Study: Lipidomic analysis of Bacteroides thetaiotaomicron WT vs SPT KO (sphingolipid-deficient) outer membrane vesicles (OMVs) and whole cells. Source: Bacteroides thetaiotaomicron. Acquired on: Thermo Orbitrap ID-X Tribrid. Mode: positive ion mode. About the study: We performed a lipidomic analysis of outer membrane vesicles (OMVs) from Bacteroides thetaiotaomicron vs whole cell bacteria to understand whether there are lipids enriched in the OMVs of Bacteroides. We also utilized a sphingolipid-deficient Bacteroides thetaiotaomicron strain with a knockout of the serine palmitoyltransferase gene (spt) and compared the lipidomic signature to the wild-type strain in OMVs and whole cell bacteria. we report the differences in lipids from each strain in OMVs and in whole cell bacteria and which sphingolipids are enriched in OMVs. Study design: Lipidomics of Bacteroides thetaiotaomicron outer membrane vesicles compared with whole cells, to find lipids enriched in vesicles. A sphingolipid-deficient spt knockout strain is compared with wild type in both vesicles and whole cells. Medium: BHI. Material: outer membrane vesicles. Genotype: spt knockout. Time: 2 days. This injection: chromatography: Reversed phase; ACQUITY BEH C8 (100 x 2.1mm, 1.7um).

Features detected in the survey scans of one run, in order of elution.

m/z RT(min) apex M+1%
727.767 13.40 9.8e4 -
644.857 13.40 6.9e4 -
268.926 13.40 6.8e4 -
514.899 13.40 6.7e4 -
824.743 13.40 6.3e4 -
832.744 13.40 5.7e4 -
681.805 13.40 5.6e4 -
891.718 13.40 5.5e4 -
518.860 13.40 5.5e4 -
648.801 13.40 8.1e4 -
734.775 13.40 6.0e4 -
466.871 13.41 9.8e4 -
1426.392 13.41 9.3e4 -
549.842 13.41 7.2e4 -
510.855 13.41 5.3e4 -
839.762 13.41 5.1e4 -
533.812 13.41 5.0e4 -
509.885 13.41 5.0e4 -
234.950 13.42 2.0e5 -
446.911 13.42 1.7e5 -
450.873 13.42 1.5e5 -
592.808 13.42 1.2e5 -
777.769 13.42 8.2e4 -
926.728 13.42 7.2e4 -
215.921 13.42 7.1e4 -
664.787 13.42 6.3e4 -
676.790 13.42 5.8e4 -
539.838 13.42 5.3e4 -
559.845 13.42 6.1e4 -
653.297 13.42 5.9e4 -
292.877 13.42 4.9e4 -
833.745 13.43 7.9e4 -
462.850 13.44 2.2e5 -
506.858 13.44 7.4e4 -
308.936 13.44 7.3e4 -
514.844 13.44 6.7e4 -
400.938 13.44 6.2e4 -
582.832 13.44 4.8e4 -
672.779 13.44 3.4e5 -
598.825 13.44 2.0e5 -
475.837 13.44 1.1e5 -
573.829 13.44 9.7e4 -
1427.390 13.44 8.6e4 -
537.395 13.44 7.6e4 -
532.830 13.44 6.9e4 -
672.804 13.44 6.6e4 -
860.734 13.44 5.1e4 -
692.812 13.45 2.3e5 -
469.329 13.45 1.2e5 -
646.838 13.45 1.1e5 -
521.852 13.45 8.0e4 -
1424.391 13.45 7.5e4 120
607.800 13.45 7.5e4 -
712.790 13.45 6.6e4 -
717.776 13.45 5.7e4 -
286.898 13.45 5.6e4 -
750.738 13.45 5.4e4 -
745.775 13.45 5.3e4 -
751.769 13.45 5.2e4 -
530.837 13.46 2.8e5 -
511.836 13.46 9.5e4 -
272.295 13.46 7.1e4 -
765.758 13.46 6.2e4 -
932.695 13.46 1.1e5 -
404.933 13.46 7.8e4 -
300.914 13.46 7.2e4 -
574.846 13.46 6.2e4 -
737.784 13.46 6.0e4 -
892.736 13.46 5.6e4 -
587.820 13.46 5.0e4 -
940.715 13.46 4.9e4 -
618.807 13.47 3.2e5 -
584.809 13.47 2.8e5 -
754.782 13.47 2.6e5 -
808.754 13.47 1.9e5 -
830.768 13.47 1.0e5 -
495.870 13.47 9.4e4 -
904.718 13.47 5.8e4 -
448.834 13.48 2.3e5 -
646.780 13.48 2.2e5 24
516.880 13.48 2.1e5 -
457.272 13.48 1.7e5 -
870.724 13.48 1.6e5 29
644.802 13.48 1.4e5 -
641.794 13.48 1.1e5 -
788.772 13.48 9.4e4 -
714.825 13.48 8.0e4 -
620.825 13.48 7.0e4 -
530.896 13.48 6.1e4 -
700.810 13.48 1.8e5 -
631.803 13.48 1.3e5 -
795.754 13.48 8.4e4 -
622.801 13.48 6.9e4 -
898.755 13.48 5.8e4 -
420.912 13.48 5.6e4 -
805.746 13.49 7.3e4 -
688.768 13.49 6.5e4 -
669.796 13.49 5.7e4 -
1428.391 13.49 5.3e4 -
1076.662 13.49 4.9e4 -
